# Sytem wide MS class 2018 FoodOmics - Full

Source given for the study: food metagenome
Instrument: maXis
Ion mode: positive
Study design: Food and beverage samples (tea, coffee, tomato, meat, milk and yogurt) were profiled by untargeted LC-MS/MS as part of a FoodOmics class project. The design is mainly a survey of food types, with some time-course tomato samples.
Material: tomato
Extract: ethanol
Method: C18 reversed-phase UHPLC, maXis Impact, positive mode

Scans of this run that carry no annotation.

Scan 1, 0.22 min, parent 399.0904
| m/z | rel. int. |
|---|---|
| 203.0514 | 11 |
| 204.0550 | 3 |
| 214.0059 | 3 |
| 216.0190 | 3 |
| 217.0274 | 5 |
| 217.0703 | 9 |
| 219.0265 | 100 |
| 220.0332 | 3 |
| 221.0253 | 6 |
| 229.9778 | 5 |
| 252.9706 | 10 |

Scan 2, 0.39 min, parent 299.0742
| m/z | rel. int. |
|---|---|
| 97.0283 | 4 |
| 110.0324 | 3 |
| 120.0434 | 3 |
| 135.0286 | 6 |
| 136.0640 | 8 |
| 137.0228 | 4 |
| 149.0453 | 22 |
| 150.0546 | 3 |
| 152.0566 | 36 |
| 153.0396 | 6 |
| 153.0595 | 4 |
| 166.0725 | 100 |
| 167.0699 | 10 |
| 185.0412 | 3 |
| 299.0737 | 34 |

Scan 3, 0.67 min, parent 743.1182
| m/z | rel. int. |
|---|---|
| 105.0693 | 15 |
| 122.0965 | 13 |
| 404.1501 | 2 |
| 540.0026 | 2 |
| 622.0284 | 100 |
| 623.0317 | 16 |

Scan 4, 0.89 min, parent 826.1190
| m/z | rel. int. |
|---|---|
| 146.0607 | 3 |
| 188.0701 | 28 |
| 189.0736 | 3 |
| 205.0976 | 14 |
| 622.0284 | 100 |
| 623.0314 | 15 |

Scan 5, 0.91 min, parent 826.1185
| m/z | rel. int. |
|---|---|
| 146.0604 | 3 |
| 188.0706 | 24 |
| 189.0740 | 4 |
| 205.0965 | 11 |
| 622.0290 | 100 |
| 623.0337 | 15 |

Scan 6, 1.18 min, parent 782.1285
| m/z | rel. int. |
|---|---|
| 144.0811 | 100 |
| 145.0839 | 14 |
| 161.1063 | 17 |
| 162.1117 | 3 |
| 622.0264 | 20 |
| 623.0314 | 4 |

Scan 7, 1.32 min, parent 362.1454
| m/z | rel. int. |
|---|---|
| 85.0286 | 6 |
| 117.0335 | 4 |
| 123.0451 | 17 |
| 135.0424 | 10 |
| 145.0255 | 6 |
| 163.0382 | 100 |
| 164.0447 | 7 |
| 165.0529 | 8 |
| 307.0841 | 5 |

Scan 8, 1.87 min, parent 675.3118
| m/z | rel. int. |
|---|---|
| 130.0648 | 6 |
| 143.0714 | 5 |
| 154.0636 | 3 |
| 158.0960 | 51 |
| 159.0986 | 6 |
| 168.0838 | 5 |
| 188.0705 | 14 |
| 189.0761 | 3 |
| 214.0854 | 32 |
| 215.0883 | 6 |
| 231.1125 | 100 |
| 232.1158 | 11 |
| 349.0829 | 5 |

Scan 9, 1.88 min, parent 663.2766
| m/z | rel. int. |
|---|---|
| 130.0617 | 5 |
| 158.0952 | 52 |
| 159.0993 | 7 |
| 168.0788 | 9 |
| 170.0989 | 7 |
| 188.0707 | 22 |
| 214.0855 | 51 |
| 231.1133 | 100 |
| 232.1159 | 30 |
| 467.1969 | 5 |
| 483.1547 | 7 |
| 622.0311 | 10 |

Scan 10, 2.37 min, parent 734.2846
| m/z | rel. int. |
|---|---|
| 125.0611 | 6 |
| 137.0607 | 23 |
| 145.0513 | 7 |
| 179.0706 | 18 |
| 180.0838 | 4 |
| 197.0813 | 17 |
| 198.0813 | 7 |
| 373.1837 | 8 |
| 376.1615 | 11 |
| 381.1151 | 100 |
| 382.1183 | 7 |

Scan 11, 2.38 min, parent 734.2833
| m/z | rel. int. |
|---|---|
| 125.0599 | 5 |
| 137.0589 | 30 |
| 145.0478 | 8 |
| 179.0697 | 25 |
| 180.0713 | 7 |
| 197.0805 | 28 |
| 198.0843 | 6 |
| 203.0923 | 4 |
| 373.1848 | 8 |
| 376.1638 | 10 |
| 381.1184 | 100 |
| 382.1165 | 5 |

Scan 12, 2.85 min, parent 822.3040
| m/z | rel. int. |
|---|---|
| 142.0874 | 9 |
| 145.0277 | 11 |
| 160.0965 | 14 |
| 177.0540 | 100 |
| 178.0595 | 16 |
| 321.1005 | 6 |
| 336.1424 | 3 |
| 339.1082 | 20 |
| 340.1140 | 4 |
| 480.1855 | 6 |
| 498.2001 | 11 |
| 822.3023 | 8 |

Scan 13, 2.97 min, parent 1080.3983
| m/z | rel. int. |
|---|---|
| 125.0601 | 25 |
| 126.0634 | 3 |
| 143.0733 | 3 |
| 146.0826 | 2 |
| 185.0811 | 3 |
| 203.0925 | 20 |
| 205.0714 | 4 |
| 205.0950 | 2 |
| 236.1125 | 73 |
| 237.1168 | 8 |
| 382.1715 | 100 |
| 383.1735 | 29 |
| 1080.4009 | 17 |

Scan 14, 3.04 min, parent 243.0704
| m/z | rel. int. |
|---|---|
| 79.0535 | 5 |
| 98.9764 | 26 |
| 103.0541 | 17 |
| 105.0707 | 94 |
| 106.0729 | 8 |
| 110.9755 | 26 |
| 116.9865 | 15 |
| 128.9858 | 18 |
| 135.0004 | 9 |
| 140.9853 | 5 |
| 142.9995 | 9 |
| 147.0001 | 8 |
| 158.9960 | 14 |
| 161.0121 | 11 |
| 170.9990 | 10 |
| 171.0522 | 7 |
| 177.0053 | 9 |
| 194.9972 | 8 |
| 201.0089 | 36 |
| 219.0185 | 77 |
| 220.0210 | 7 |
| 237.0282 | 100 |

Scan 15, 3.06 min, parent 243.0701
| m/z | rel. int. |
|---|---|
| 98.9751 | 38 |
| 103.0550 | 11 |
| 105.0696 | 86 |
| 110.9765 | 27 |
| 116.9857 | 14 |
| 128.9845 | 23 |
| 136.9914 | 6 |
| 142.9995 | 9 |
| 144.9801 | 6 |
| 146.9990 | 12 |
| 158.9965 | 8 |
| 161.0101 | 7 |
| 165.0025 | 6 |
| 170.9968 | 16 |
| 177.0097 | 12 |
| 179.0348 | 6 |
| 189.0082 | 8 |
| 201.0074 | 41 |
| 219.0192 | 80 |
| 231.0152 | 7 |
| 237.0278 | 100 |
| 238.0311 | 10 |

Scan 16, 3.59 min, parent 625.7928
| m/z | rel. int. |
|---|---|
| 145.0485 | 6 |
| 163.0589 | 4 |
| 393.9704 | 4 |
| 455.9872 | 5 |
| 457.2074 | 4 |
| 475.9938 | 4 |
| 477.9892 | 6 |
| 535.7620 | 15 |
| 536.2665 | 7 |
| 540.0040 | 13 |
| 541.0068 | 9 |
| 558.0109 | 4 |
| 592.3843 | 12 |
| 593.3883 | 5 |
| 610.3992 | 7 |
| 611.4008 | 5 |
| 616.7849 | 7 |
| 617.2914 | 5 |
| 622.0286 | 51 |
| 623.0317 | 100 |
| 624.0336 | 21 |
| 625.7960 | 4 |

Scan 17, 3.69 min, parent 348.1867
| m/z | rel. int. |
|---|---|
| 112.1130 | 7 |
| 123.0443 | 100 |
| 123.1156 | 2 |
| 124.0454 | 8 |
| 129.1392 | 5 |
| 137.0598 | 7 |
| 145.0490 | 3 |
| 165.0550 | 9 |
| 202.1082 | 5 |
| 222.1126 | 76 |
| 223.1169 | 9 |
| 293.1859 | 19 |
| 294.1885 | 2 |
| 303.0504 | 11 |

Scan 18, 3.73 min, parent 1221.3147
| m/z | rel. int. |
|---|---|
| 303.0487 | 8 |
| 430.3282 | 3 |
| 592.3788 | 3 |
| 754.4336 | 7 |
| 1048.5314 | 3 |
| 1210.5885 | 100 |
| 1211.5865 | 12 |
| 1212.6025 | 2 |

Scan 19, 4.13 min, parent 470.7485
| m/z | rel. int. |
|---|---|
| 85.0296 | 10 |
| 97.0289 | 5 |
| 112.1127 | 4 |
| 127.0401 | 8 |
| 140.1060 | 13 |
| 145.0490 | 17 |
| 162.1286 | 21 |
| 163.0561 | 3 |
| 163.1324 | 4 |
| 347.0937 | 4 |
| 391.1819 | 4 |
| 396.3322 | 5 |
| 414.3385 | 19 |
| 415.3414 | 5 |
| 432.3468 | 95 |
| 433.3510 | 34 |
| 452.7340 | 8 |
| 453.2349 | 12 |
| 461.7429 | 55 |
| 462.2451 | 36 |
| 462.7465 | 14 |
| 470.7484 | 100 |

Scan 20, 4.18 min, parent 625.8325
| m/z | rel. int. |
|---|---|
| 116.0708 | 3 |
| 169.1338 | 2 |
| 269.9370 | 2 |
| 289.9417 | 2 |
| 311.9457 | 2 |
| 331.9522 | 2 |
| 393.9679 | 4 |
| 413.9766 | 3 |
| 415.9704 | 3 |
| 455.9900 | 3 |
| 456.9890 | 2 |
| 475.9954 | 6 |
| 477.9857 | 6 |
| 478.9921 | 5 |
| 504.7586 | 2 |
| 540.0048 | 12 |
| 541.0081 | 7 |
| 558.0170 | 5 |
| 559.0172 | 4 |
| 622.0287 | 57 |
| 623.0317 | 100 |
| 624.0338 | 17 |

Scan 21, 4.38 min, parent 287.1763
| m/z | rel. int. |
|---|---|
| 117.0328 | 8 |
| 123.0417 | 3 |
| 135.0433 | 15 |
| 143.0789 | 2 |
| 144.0817 | 3 |
| 145.0304 | 8 |
| 153.0183 | 100 |
| 154.0218 | 6 |
| 163.0392 | 40 |
| 168.0800 | 5 |
| 179.0322 | 4 |
| 205.0458 | 2 |
| 210.1247 | 2 |
| 214.1633 | 3 |
| 271.0607 | 3 |

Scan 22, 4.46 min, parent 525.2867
| m/z | rel. int. |
|---|---|
| 97.0276 | 10 |
| 110.0728 | 7 |
| 115.0396 | 9 |
| 127.0413 | 10 |
| 133.0495 | 8 |
| 145.0478 | 23 |
| 145.1002 | 7 |
| 149.0972 | 8 |
| 165.0902 | 7 |
| 253.1941 | 8 |
| 273.1974 | 8 |
| 273.2225 | 10 |
| 414.3351 | 100 |
| 415.3429 | 23 |
| 518.7554 | 13 |
| 519.2550 | 10 |

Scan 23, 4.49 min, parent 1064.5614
| m/z | rel. int. |
|---|---|
| 85.0292 | 9 |
| 115.0764 | 7 |
| 127.0393 | 13 |
| 145.0495 | 47 |
| 163.0599 | 63 |
| 167.1069 | 11 |
| 255.2108 | 65 |
| 256.2142 | 11 |
| 273.2214 | 100 |
| 274.2243 | 19 |
| 285.2578 | 7 |
| 325.1120 | 24 |
| 399.3253 | 11 |
| 417.3370 | 69 |
| 418.3405 | 21 |
| 435.2737 | 23 |
| 579.3897 | 26 |
| 580.3950 | 8 |
| 741.4415 | 6 |
| 903.4945 | 34 |
| 904.4998 | 16 |
| 1064.5642 | 15 |

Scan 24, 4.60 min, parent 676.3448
| m/z | rel. int. |
|---|---|
| 86.0977 | 13 |
| 104.0536 | 4 |
| 120.0815 | 26 |
| 163.0394 | 18 |
| 225.1240 | 14 |
| 237.1344 | 5 |
| 243.1370 | 10 |
| 281.1129 | 8 |
| 316.1862 | 3 |
| 493.2323 | 10 |
| 493.7345 | 6 |
| 494.2324 | 3 |
| 529.6271 | 5 |
| 573.3112 | 4 |
| 573.6484 | 4 |
| 622.6700 | 5 |
| 631.6646 | 4 |
| 632.0049 | 4 |
| 637.9971 | 4 |
| 670.3376 | 5 |
| 673.3398 | 3 |
| 676.3460 | 100 |

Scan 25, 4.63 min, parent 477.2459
| m/z | rel. int. |
|---|---|
| 159.1194 | 4 |
| 176.0820 | 4 |
| 201.0341 | 3 |
| 477.2461 | 100 |

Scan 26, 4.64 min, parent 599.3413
| m/z | rel. int. |
|---|---|
| 86.0971 | 24 |
| 120.0829 | 5 |
| 153.0209 | 7 |
| 163.0467 | 7 |
| 225.1228 | 10 |
| 225.1693 | 6 |
| 237.1308 | 13 |
| 243.1343 | 7 |
| 255.1112 | 6 |
| 273.0752 | 8 |
| 350.2175 | 6 |
| 413.2186 | 12 |
| 421.7320 | 7 |
| 422.2366 | 6 |
| 438.2033 | 6 |
| 476.2254 | 6 |
| 589.3090 | 9 |
| 596.3441 | 17 |
| 597.3571 | 16 |
| 599.3387 | 100 |

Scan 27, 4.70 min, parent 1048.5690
| m/z | rel. int. |
|---|---|
| 145.0479 | 4 |
| 1048.5708 | 100 |

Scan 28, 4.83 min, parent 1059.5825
| m/z | rel. int. |
|---|---|
| 237.1358 | 1 |
| 255.1396 | 1 |
| 273.2231 | 1 |
| 350.2162 | 1 |
| 356.2129 | 1 |
| 401.3398 | 1 |
| 440.2824 | 1 |
| 473.1880 | 1 |
| 497.2915 | 2 |
| 610.3758 | 1 |
| 687.3452 | 1 |
| 688.3657 | 1 |
| 704.3733 | 1 |
| 944.5621 | 1 |
| 1059.5830 | 100 |

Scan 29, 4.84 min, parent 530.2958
| m/z | rel. int. |
|---|---|
| 86.0975 | 96 |
| 113.0727 | 13 |
| 120.0795 | 23 |
| 185.1022 | 51 |
| 191.0673 | 13 |
| 195.1111 | 37 |
| 199.1823 | 29 |
| 205.0993 | 15 |
| 209.1324 | 14 |
| 212.1382 | 21 |
| 225.1250 | 92 |
| 225.1697 | 26 |
| 237.1336 | 100 |
| 243.1372 | 28 |
| 254.1592 | 51 |
| 322.2276 | 23 |
| 338.1354 | 14 |
| 339.2491 | 23 |
| 350.2159 | 58 |
| 352.6941 | 23 |
| 486.3274 | 14 |

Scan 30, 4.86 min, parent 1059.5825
| m/z | rel. int. |
|---|---|
| 243.1356 | 3 |
| 1059.5822 | 100 |
